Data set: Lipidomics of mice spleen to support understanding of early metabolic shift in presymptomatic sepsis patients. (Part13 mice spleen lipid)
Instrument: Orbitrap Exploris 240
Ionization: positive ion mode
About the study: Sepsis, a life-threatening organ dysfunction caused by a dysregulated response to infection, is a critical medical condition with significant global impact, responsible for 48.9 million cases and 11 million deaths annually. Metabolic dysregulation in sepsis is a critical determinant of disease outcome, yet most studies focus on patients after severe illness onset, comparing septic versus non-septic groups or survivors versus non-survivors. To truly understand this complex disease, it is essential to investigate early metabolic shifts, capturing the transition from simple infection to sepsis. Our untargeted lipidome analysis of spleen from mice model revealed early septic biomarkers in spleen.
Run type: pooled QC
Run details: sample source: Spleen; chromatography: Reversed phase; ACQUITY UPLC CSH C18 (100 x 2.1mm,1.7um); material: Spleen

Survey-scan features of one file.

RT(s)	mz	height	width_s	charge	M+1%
573	832.293	1.0e6	9	1	82
573	615.181	9.9e5	8	-	-
574	932.201	1.9e6	10	-	-
574	910.227	1.2e6	14	-	-
574	894.300	8.5e5	33	-	-
574	759.225	5.6e5	11	-	-
574	967.230	4.9e5	8	-	-
574	982.311	7.1e6	11	-	-
574	874.342	6.1e6	10	-	-
574	801.161	3.3e6	12	-	-
574	985.311	3.0e6	11	1	62
575	1044.203	5.4e6	14	-	-
575	930.247	4.8e6	11	-	-
575	900.183	2.4e6	10	1	28
575	915.117	1.6e6	11	-	-
575	1056.331	1.3e6	7	1	84
575	285.010	1.0e6	9	-	-
575	842.207	8.7e5	9	-	-
575	933.253	5.1e5	4	-	-
576	1000.268	5.8e6	9	1	92
576	1003.264	3.6e6	10	1	58
576	752.559	2.9e6	14	1	45
576	1047.202	2.9e6	14	-	-
576	937.305	2.0e6	10	-	-
576	933.202	1.9e6	11	-	-
576	917.115	1.5e6	12	-	-
576	952.249	1.1e6	12	1	47
576	1103.265	1.1e6	10	1	59
576	762.547	9.5e5	7	-	-
576	920.202	7.6e5	8	-	-
576	300.145	5.6e5	48	-	-
576	1062.215	5.3e5	5	-	-
576	1100.267	1.5e6	11	1	108
576	1056.204	6.8e5	6	-	-
576	966.231	6.2e5	7	-	-
577	938.304	1.9e6	8	1	66
577	783.638	9.8e5	12	1	76
577	816.215	4.9e5	7	-	-
578	1002.267	5.2e6	9	-	-
578	936.305	2.3e6	9	-	-
